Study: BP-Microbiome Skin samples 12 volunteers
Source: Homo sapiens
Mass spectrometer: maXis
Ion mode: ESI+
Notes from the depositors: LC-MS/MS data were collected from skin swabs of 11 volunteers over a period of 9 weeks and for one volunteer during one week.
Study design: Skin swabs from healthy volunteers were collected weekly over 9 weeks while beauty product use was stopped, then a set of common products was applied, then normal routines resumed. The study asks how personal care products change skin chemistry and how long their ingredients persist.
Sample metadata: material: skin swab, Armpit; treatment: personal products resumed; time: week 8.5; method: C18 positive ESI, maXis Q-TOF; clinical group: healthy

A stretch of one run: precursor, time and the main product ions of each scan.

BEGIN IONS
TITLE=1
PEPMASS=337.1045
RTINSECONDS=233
89.0616 449
117.0918 233
125.0576 221
142.0240 392
170.1974 250
236.1588 272
301.2292 238
302.1304 233
335.1781 312
337.1002 999
END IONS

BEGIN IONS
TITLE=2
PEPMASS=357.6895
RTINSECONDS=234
124.9953 244
163.0722 450
179.0467 397
184.0729 999
185.0747 255
202.1119 241
269.1716 439
321.1675 269
353.2650 361
357.6873 595
END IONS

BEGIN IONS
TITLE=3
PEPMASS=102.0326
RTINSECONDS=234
88.0229 999
97.0275 921
97.1118 156
END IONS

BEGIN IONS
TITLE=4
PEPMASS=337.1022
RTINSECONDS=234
202.1147 675
229.9767 490
240.0978 518
252.9316 500
267.1382 620
273.0748 481
277.1404 500
286.1246 647
295.1941 574
337.1003 999
END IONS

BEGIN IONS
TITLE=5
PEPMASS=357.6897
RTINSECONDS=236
104.1061 454
114.0655 336
116.0358 327
162.0238 563
179.0434 295
180.0540 286
184.0712 999
288.9325 295
326.0524 318
357.6863 291
END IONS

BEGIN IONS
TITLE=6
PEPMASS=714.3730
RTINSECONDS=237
104.1101 134
149.0965 153
184.0704 743
206.0849 148
273.0875 139
306.8862 170
352.2983 146
692.0745 182
696.3553 179
714.3713 999
END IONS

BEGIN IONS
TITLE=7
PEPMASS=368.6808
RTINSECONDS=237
99.0786 740
163.0254 658
184.0716 964
213.0695 658
281.1723 729
312.1042 823
313.1429 999
318.0891 858
334.0664 694
351.1835 705
END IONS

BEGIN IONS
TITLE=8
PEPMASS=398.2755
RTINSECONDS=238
103.0758 283
147.1017 316
153.0918 206
155.0338 206
175.0844 236
191.0197 216
265.1564 176
363.2026 203
366.1029 233
398.2741 999
END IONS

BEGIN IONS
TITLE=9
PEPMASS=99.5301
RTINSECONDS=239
88.0047 999
88.0233 788
97.0274 844
98.0208 563
END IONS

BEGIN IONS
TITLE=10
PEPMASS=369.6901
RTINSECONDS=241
127.0820 304
167.1094 299
184.0728 999
206.9248 299
229.0879 387
269.1431 377
281.1780 294
287.1575 313
311.0339 294
361.1783 313
END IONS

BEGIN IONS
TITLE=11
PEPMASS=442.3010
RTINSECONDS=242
87.8947 242
103.0768 999
173.0804 268
183.0675 301
277.1699 334
283.0156 268
342.9250 293
426.6551 268
440.1384 251
442.3013 999
END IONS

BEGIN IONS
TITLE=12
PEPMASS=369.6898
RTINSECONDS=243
104.1067 352
105.0674 93
109.0993 171
144.0077 149
162.0218 279
184.0729 999
224.1178 105
258.1076 230
281.1732 225
369.6929 382
END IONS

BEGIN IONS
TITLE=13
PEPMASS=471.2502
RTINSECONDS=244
157.0653 247
179.0479 243
228.1169 218
309.1488 618
310.1452 222
357.1475 999
360.1217 261
453.2438 301
469.2393 349
471.2451 487
END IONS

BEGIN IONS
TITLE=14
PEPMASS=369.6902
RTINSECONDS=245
104.1100 282
166.1165 199
181.1615 183
184.0727 444
191.1985 169
209.1559 187
258.1575 169
272.1721 166
281.1710 999
369.6906 645
END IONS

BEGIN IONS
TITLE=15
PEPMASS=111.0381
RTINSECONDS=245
90.1323 523
97.0275 468
98.5119 571
99.0114 602
99.5106 420
99.5295 999
108.5353 500
END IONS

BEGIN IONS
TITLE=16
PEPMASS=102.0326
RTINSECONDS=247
81.5247 95
81.8068 42
88.5202 176
90.5243 238
97.0314 284
99.5290 999
100.0286 183
END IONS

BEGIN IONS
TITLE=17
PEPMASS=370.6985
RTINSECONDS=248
86.9931 165
104.1080 434
162.0254 181
184.0730 434
211.0885 200
253.1918 274
282.1812 603
341.1345 169
361.6915 215
370.6967 999
END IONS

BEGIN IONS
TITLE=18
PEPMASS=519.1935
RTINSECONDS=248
194.0679 208
303.0778 171
345.1632 255
416.2198 188
451.4883 181
471.3096 181
507.4851 191
509.9917 191
517.0103 211
519.1964 999
END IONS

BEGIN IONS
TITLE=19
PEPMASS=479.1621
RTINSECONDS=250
171.1223 366
175.0685 424
261.1124 477
309.1051 379
379.6960 392
425.1246 405
441.2483 405
443.1414 999
444.1414 581
479.1651 568
END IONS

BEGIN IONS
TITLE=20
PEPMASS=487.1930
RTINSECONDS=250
175.0738 487
183.0970 462
215.9988 471
253.0641 603
253.1368 446
271.2083 479
325.1396 958
346.0871 578
354.1890 487
443.1359 999
END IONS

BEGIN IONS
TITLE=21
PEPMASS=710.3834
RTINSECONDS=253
117.0703 54
179.0844 49
183.1133 44
191.0839 75
233.1300 184
239.1438 45
278.1907 999
279.1945 248
406.1262 48
411.0931 48
END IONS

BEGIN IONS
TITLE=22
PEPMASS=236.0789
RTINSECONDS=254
89.0579 162
119.0121 169
155.0710 208
155.0958 147
159.0673 245
163.0256 187
203.0201 165
214.0878 215
217.0961 138
236.0798 999
END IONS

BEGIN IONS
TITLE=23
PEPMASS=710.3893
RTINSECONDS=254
183.1026 276
233.1308 458
278.0876 350
278.1882 999
279.1959 502
298.9975 295
329.0893 300
463.1711 295
577.3295 285
671.2571 295
END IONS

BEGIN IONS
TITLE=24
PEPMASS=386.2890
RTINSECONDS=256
109.1035 57
114.0931 63
158.0559 72
181.2216 68
186.8472 65
189.1620 105
255.2161 56
296.8528 70
310.2248 66
386.2896 999
END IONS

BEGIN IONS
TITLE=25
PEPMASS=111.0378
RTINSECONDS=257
79.0170 964
92.0467 982
96.0060 824
97.0294 982
99.0094 999
END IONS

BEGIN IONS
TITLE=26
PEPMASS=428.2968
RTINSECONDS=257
107.0816 224
181.0450 276
196.9561 220
207.1767 224
228.1922 257
267.1510 238
309.1018 250
331.2181 280
349.1600 235
428.2987 999
END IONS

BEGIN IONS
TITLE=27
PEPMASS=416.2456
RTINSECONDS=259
90.9666 240
121.1032 254
135.1116 277
141.1251 240
151.1078 232
161.1299 232
259.2047 535
277.2170 439
358.2415 280
416.2437 999
END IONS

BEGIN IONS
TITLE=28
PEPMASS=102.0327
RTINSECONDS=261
83.0540 45
88.0224 999
END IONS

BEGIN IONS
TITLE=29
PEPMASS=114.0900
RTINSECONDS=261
83.0377 202
104.0125 233
114.0903 999
END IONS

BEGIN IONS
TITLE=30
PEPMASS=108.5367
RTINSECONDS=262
87.0085 301
90.5235 268
90.9458 335
98.3361 296
98.5097 999
98.5333 76
105.8310 86
END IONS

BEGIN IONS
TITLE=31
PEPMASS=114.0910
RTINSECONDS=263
81.0123 146
114.0899 999
END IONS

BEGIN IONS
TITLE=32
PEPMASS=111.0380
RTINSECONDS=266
87.0006 777
90.0041 818
96.0100 694
97.0275 999
99.0313 180
102.0331 805
105.0145 777
106.9567 139
END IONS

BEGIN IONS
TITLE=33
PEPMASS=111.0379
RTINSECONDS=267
79.0153 891
87.0080 999
88.0219 770
96.0136 985
97.0276 729
99.0629 270
END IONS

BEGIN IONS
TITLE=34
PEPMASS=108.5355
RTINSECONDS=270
87.2287 640
90.5253 495
97.5165 521
98.5096 999
103.2152 51
END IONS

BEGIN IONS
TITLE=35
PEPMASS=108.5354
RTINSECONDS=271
96.0060 789
99.0134 999
END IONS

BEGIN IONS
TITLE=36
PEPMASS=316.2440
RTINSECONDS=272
109.0994 369
129.0648 351
130.0494 600
143.1302 339
147.0762 999
170.1585 303
186.1841 309
251.0759 363
297.2126 333
301.1567 309
END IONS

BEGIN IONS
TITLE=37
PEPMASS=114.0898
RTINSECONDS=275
80.8835 50
90.1192 132
96.0811 160
96.1250 67
100.0270 197
100.9157 15
114.0900 999
END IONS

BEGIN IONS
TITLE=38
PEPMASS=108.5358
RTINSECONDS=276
87.0099 403
98.5117 999
98.8020 271
105.0146 483
END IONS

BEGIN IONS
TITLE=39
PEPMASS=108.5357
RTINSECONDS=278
87.0006 657
90.9477 203
97.5119 385
98.5109 999
98.8000 80
99.0630 91
101.2335 176
END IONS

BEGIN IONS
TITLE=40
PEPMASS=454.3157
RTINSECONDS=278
99.0794 455
101.0755 193
133.0997 193
135.1210 251
145.0561 226
225.1099 208
395.2471 204
415.1484 218
452.3003 208
454.3152 999
END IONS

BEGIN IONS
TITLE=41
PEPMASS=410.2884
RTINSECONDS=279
85.0278 86
93.0758 101
99.0799 119
147.1152 87
162.0979 93
186.1415 129
223.1454 90
245.1172 89
324.1993 89
410.2896 999
END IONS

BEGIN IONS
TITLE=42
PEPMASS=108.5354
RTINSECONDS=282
86.9931 157
87.3885 197
95.0113 307
98.0129 248
98.5115 999
END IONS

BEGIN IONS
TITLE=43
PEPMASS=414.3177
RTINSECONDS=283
137.1295 482
173.0857 464
183.1375 455
288.9257 455
303.1194 500
321.1138 473
344.6870 490
371.2868 535
377.2754 437
414.3198 999
END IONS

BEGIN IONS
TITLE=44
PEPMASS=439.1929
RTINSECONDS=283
101.0594 144
164.9118 139
184.1046 179
217.0316 155
279.1228 171
286.8781 144
371.2638 123
401.1654 125
414.1944 184
439.1953 999
END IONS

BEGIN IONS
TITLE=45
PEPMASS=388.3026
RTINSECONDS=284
103.0415 488
119.0836 472
121.0987 393
144.0997 378
241.1368 409
282.1968 496
349.9739 464
351.1815 440
373.1930 417
388.3048 999
END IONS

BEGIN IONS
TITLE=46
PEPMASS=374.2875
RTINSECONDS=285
125.0553 200
190.1360 275
202.8727 271
222.0448 240
248.9790 271
264.9719 182
293.2467 226
336.0097 324
354.2265 333
374.2865 999
END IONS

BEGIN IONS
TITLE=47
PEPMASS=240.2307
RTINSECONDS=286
117.0896 110
139.0356 127
177.0945 110
183.2181 122
196.1338 112
199.0793 116
204.0551 114
217.1252 127
221.1067 107
240.2293 999
END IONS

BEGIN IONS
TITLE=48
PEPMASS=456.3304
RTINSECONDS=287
81.0677 142
93.0719 127
121.0966 175
189.1314 195
211.0837 127
217.1929 127
320.0674 161
327.6842 132
421.3133 127
456.3310 999
END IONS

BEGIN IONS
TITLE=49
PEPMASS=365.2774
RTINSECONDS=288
151.0938 640
167.0659 589
187.9876 615
236.9537 602
245.1140 922
251.0821 666
279.0797 628
307.2736 602
312.8530 769
345.9136 999
END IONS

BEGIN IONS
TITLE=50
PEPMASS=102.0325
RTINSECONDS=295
79.0135 113
88.0218 999
90.8775 150
97.0331 548
100.0323 699
END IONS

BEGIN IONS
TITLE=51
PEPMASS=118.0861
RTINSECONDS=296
100.0257 186
118.0849 999
END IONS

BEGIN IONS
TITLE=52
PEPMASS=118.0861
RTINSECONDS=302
100.2576 55
118.0851 999
END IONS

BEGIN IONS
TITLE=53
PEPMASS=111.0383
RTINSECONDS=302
77.9971 252
79.0135 257
88.0218 804
91.1202 67
97.0281 999
99.0140 342
99.9712 105
100.0229 300
END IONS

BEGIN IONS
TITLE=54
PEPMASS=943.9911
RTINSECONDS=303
239.0946 203
298.0700 280
358.9191 210
523.9725 188
584.6993 229
657.6669 214
769.4399 192
770.4494 240
773.6367 225
943.9844 999
END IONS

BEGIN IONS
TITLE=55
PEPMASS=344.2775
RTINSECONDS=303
85.0442 595
125.0953 343
163.0789 412
207.1367 420
221.0418 564
261.1865 343
285.1971 320
301.1774 557
316.0893 359
344.2738 999
END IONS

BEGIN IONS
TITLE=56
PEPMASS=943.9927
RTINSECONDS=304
329.1255 240
543.3710 171
545.0359 164
564.7835 171
592.0778 184
848.2265 243
857.9058 184
909.3006 171
942.0579 168
943.9918 999
END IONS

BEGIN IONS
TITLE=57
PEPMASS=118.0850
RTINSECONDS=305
99.9474 189
118.0849 999
END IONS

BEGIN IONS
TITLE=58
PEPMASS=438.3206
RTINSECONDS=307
93.0719 252
121.1032 252
145.0991 227
147.1200 406
167.1405 223
172.0256 203
180.1475 337
277.2066 211
290.1471 296
438.3234 999
END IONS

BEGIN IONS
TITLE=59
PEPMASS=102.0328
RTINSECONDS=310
79.0162 321
88.0224 999
91.0309 479
97.0275 341
END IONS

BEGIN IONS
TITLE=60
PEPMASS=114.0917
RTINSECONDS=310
102.5095 127
114.0904 999
END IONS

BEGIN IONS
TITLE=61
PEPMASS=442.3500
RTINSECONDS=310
140.0691 419
152.1170 371
174.1519 310
253.1371 344
262.8890 310
263.2275 338
366.2098 419
391.3477 378
407.2529 378
442.3489 999
END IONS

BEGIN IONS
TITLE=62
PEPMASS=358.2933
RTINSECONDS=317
140.0620 516
163.0764 884
164.0731 426
196.8557 401
215.0331 401
254.9337 500
297.2047 999
356.1638 418
356.2839 508
358.2907 557
END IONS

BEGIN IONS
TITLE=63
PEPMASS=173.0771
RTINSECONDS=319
114.0911 426
153.0575 448
161.0619 389
173.0765 999
END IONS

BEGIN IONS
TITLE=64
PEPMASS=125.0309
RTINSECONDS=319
89.9588 799
93.0240 891
99.0214 999
106.0090 691
107.9459 522
115.0337 922
END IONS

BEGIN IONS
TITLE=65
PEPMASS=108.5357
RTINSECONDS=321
87.0024 999
88.0234 763
90.9514 376
96.0099 763
98.0091 644
END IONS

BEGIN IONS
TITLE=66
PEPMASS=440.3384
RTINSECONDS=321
91.0500 488
107.9644 473
137.0899 511
171.1011 412
221.1867 328
279.2325 336
303.0260 389
438.2471 374
438.3283 359
440.3378 999
END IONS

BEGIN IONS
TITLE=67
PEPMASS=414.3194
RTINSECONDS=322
91.0519 162
107.0811 147
117.0660 142
119.0850 999
135.0824 241
147.0661 157
154.1342 184
234.9292 181
355.2564 142
414.3204 626
END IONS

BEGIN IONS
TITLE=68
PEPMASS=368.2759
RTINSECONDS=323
85.0269 127
144.1010 85
153.1239 43
191.1875 47
209.1886 56
248.0171 41
248.9039 39
268.2621 999
306.9561 42
311.2212 108
END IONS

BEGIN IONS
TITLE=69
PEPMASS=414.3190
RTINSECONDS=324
85.0309 185
86.0334 213
146.0585 207
161.0996 222
183.0675 185
205.1159 225
255.1621 197
324.9225 188
347.2199 194
414.3197 999
END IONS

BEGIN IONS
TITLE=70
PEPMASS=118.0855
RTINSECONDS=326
107.5022 196
118.0845 999
END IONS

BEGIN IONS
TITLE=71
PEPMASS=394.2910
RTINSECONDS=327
111.1103 400
161.1299 321
195.1329 424
329.1938 339
333.1844 339
335.1977 381
341.2448 520
370.2367 369
371.1491 406
394.2959 999
END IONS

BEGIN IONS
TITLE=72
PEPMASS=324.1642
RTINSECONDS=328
129.0483 396
136.0468 375
157.1101 396
172.0906 469
173.0621 449
176.0986 442
177.0893 999
230.1274 382
269.1303 389
282.9922 329
END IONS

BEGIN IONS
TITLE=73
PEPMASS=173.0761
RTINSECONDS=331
99.0432 610
143.0423 999
149.9354 368
END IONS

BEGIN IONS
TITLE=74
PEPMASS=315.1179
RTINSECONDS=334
82.9436 217
105.0316 184
105.0572 156
149.0586 999
149.0875 202
150.0594 132
212.2059 141
243.9420 144
279.1927 334
313.3258 241
END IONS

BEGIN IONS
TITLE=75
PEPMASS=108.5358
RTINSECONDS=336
90.9495 235
97.5165 385
98.5148 999
END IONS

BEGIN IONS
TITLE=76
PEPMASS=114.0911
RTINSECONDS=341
97.0256 358
114.0911 999
END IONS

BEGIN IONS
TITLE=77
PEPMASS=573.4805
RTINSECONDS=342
102.8782 184
135.1163 190
160.1331 809
209.0294 184
233.1895 184
273.1520 181
314.8430 197
440.3770 428
442.3687 187
573.4844 999
END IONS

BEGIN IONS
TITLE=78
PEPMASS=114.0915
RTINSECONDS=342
91.6333 195
96.0782 292
114.0881 999
END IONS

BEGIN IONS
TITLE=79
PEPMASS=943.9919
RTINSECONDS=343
272.9499 216
314.9982 212
435.2684 249
478.9888 208
489.3559 224
636.2183 212
661.0363 204
767.1754 192
810.0413 220
943.9996 999
END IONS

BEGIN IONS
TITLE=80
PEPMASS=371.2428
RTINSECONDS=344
94.0758 73
125.0976 66
193.8189 64
236.1344 75
254.0774 62
255.2315 999
257.2193 57
270.2895 62
349.2271 63
371.2442 108
END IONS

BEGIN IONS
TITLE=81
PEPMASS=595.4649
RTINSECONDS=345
97.0649 55
160.1316 99
246.1270 56
253.0900 55
275.2292 167
275.2806 63
289.1662 48
297.2163 72
457.0229 59
595.4661 999
END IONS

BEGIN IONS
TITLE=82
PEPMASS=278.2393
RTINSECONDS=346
91.0520 288
91.0900 356
97.1001 293
111.1084 340
123.1134 340
138.1206 398
142.1202 633
147.0816 309
160.1312 999
197.1631 628
END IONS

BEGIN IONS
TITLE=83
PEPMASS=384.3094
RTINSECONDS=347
121.0662 179
144.1000 212
270.9177 134
286.8854 194
291.1878 157
325.2365 205
326.2468 142
365.2407 171
381.9625 108
384.3060 999
END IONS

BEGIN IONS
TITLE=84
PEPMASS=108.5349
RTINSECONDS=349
96.0080 845
99.9950 154
104.0753 92
105.0124 999
END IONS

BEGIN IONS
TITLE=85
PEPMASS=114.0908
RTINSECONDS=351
113.0360 384
114.0913 999
END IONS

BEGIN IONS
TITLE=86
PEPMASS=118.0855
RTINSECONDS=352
88.0197 236
118.0862 999
END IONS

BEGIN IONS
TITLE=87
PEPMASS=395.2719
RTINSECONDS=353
82.0228 641
109.0642 746
125.0309 671
196.8725 865
218.8896 626
253.1435 597
255.0830 969
359.2508 597
379.2976 612
393.1826 999
END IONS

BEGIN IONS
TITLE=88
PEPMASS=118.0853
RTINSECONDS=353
87.7495 157
118.0856 999
END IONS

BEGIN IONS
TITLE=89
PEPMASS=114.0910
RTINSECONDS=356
94.0449 255
114.0910 999
END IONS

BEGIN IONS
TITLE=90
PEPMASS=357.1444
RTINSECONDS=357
137.1295 221
157.0952 213
179.1748 242
183.1725 247
190.1389 298
321.1496 238
322.1871 332
341.2338 285
355.1515 208
357.1422 999
END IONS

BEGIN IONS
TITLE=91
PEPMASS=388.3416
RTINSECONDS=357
111.1124 210
257.0775 195
269.2436 796
270.2567 409
305.1927 207
306.8586 176
378.3764 195
386.3183 259
386.3532 188
388.3391 999
END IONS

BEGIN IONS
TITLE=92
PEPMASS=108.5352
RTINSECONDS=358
79.3850 305
98.5100 999
99.5284 288
100.2039 102
END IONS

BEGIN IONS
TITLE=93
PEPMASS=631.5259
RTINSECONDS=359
108.8836 442
157.0877 409
160.1289 409
314.1449 416
323.1942 382
357.1475 684
457.2857 402
498.4153 382
625.8210 442
631.5260 999
END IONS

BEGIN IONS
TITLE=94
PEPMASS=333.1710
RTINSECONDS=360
93.0643 367
149.0550 891
253.2139 999
254.2106 319
271.1892 259
272.1820 319
286.0776 319
296.9798 265
309.1266 259
331.1845 295
END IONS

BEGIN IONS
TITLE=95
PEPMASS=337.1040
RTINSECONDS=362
161.0569 336
212.8988 473
254.0459 359
268.9579 381
294.8733 374
301.2122 389
302.0962 579
312.9343 412
335.1689 328
337.1049 999
END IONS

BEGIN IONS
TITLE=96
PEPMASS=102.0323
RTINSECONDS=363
84.9564 428
88.0254 658
89.0261 380
90.9724 151
97.0289 999
100.0316 555
END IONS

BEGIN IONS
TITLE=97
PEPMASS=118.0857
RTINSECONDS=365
96.0392 222
118.0855 999
END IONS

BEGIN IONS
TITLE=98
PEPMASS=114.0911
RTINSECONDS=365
101.5277 282
114.0904 999
END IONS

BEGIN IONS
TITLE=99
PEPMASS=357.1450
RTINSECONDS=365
90.9742 361
107.0699 411
163.0754 529
226.8281 470
260.0474 369
275.2276 361
290.9502 403
297.2539 369
298.9530 445
357.1426 999
END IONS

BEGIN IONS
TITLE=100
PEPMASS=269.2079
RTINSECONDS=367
116.9543 441
125.1377 236
161.1276 227
168.0388 327
177.1636 183
183.9889 183
217.2106 231
225.2233 214
235.1062 209
269.2044 999
END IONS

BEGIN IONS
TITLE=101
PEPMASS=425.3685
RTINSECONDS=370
85.0278 116
97.1040 131
186.1144 113
234.9385 124
239.1440 118
306.1802 205
322.3086 999
323.3137 131
346.7241 122
355.8490 129
END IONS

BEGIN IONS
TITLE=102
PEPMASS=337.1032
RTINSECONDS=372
124.0349 276
236.1040 83
289.1863 303
306.9773 365
307.1550 248
337.1055 999
END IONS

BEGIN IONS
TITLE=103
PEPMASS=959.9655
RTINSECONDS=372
223.1694 393
226.9570 480
229.1606 409
239.1594 409
337.1044 417
363.2563 409
400.2388 425
785.5383 385
956.3846 385
959.9514 999
END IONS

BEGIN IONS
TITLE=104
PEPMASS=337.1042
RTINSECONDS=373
125.0244 807
155.9513 903
187.1547 999
217.8586 788
293.1825 192
293.3528 231
294.9587 883
319.2681 538
334.8997 557
END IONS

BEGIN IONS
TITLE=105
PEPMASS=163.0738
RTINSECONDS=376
84.9582 123
105.0336 999
106.0377 67
131.0253 70
143.9935 245
145.9217 81
163.0731 747
END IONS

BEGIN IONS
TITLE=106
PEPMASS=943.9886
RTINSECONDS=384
225.1424 402
308.8677 410
313.2012 395
341.1860 381
493.3702 388
745.8994 503
842.3188 439
869.2855 417
894.2438 489
943.9869 999
END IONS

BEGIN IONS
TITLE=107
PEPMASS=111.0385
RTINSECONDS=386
79.0188 932
87.0019 826
88.0234 799
97.0217 480
99.0138 999
99.8580 200
100.0349 706
111.0412 826
END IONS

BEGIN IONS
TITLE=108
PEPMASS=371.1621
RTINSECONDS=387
163.8618 400
245.2261 293
268.7328 346
269.9791 193
276.1319 127
289.0949 240
331.2170 87
355.2188 246
362.2148 240
371.1630 999
END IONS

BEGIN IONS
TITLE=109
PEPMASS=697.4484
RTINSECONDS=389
177.1075 216
305.1895 224
419.2596 243
507.3694 243
539.4254 255
583.4429 366
585.4308 212
600.4742 999
601.4667 324
605.4337 343
END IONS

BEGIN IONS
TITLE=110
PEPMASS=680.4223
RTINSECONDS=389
135.0979 613
203.1222 479
239.1349 453
242.0146 479
243.1262 470
439.2426 453
492.5981 546
583.4469 890
600.4700 999
601.4433 529
END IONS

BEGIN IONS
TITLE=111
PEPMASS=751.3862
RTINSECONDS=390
384.2267 394
409.2706 449
445.1495 495
449.1179 486
585.3296 504
631.4437 678
650.4554 458
650.4691 586
672.4322 486
751.3817 999
END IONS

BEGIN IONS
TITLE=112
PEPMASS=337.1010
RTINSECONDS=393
135.1163 677
236.9263 677
241.1309 982
243.0363 711
254.1250 643
277.1404 643
302.1306 812
309.1300 999
319.2821 626
335.2343 812
END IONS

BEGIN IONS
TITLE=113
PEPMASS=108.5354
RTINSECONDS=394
87.0043 375
89.5050 392
96.0081 380
97.5119 256
98.5107 999
END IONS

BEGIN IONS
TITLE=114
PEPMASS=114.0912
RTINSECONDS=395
80.0348 363
96.0783 258
114.0891 999
END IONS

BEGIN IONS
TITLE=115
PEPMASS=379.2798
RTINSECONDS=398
80.9461 73
158.9597 77
233.9190 92
250.0912 75
262.9215 109
265.1731 75
308.8612 95
341.2490 87
345.3043 94
379.2800 999
END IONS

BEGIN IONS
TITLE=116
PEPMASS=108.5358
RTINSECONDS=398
98.5120 999
END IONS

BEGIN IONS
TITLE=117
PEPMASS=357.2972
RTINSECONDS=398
93.0663 519
163.1426 412
188.9267 381
220.9358 359
234.8899 435
263.2378 999
296.9629 359
298.0259 343
316.9138 427
338.3320 686
END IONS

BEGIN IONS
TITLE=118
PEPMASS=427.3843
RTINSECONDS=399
136.1189 427
190.9239 409
217.1988 445
265.2507 545
283.2736 545
292.8286 454
294.2182 627
324.3231 999
325.3281 409
379.2629 581
END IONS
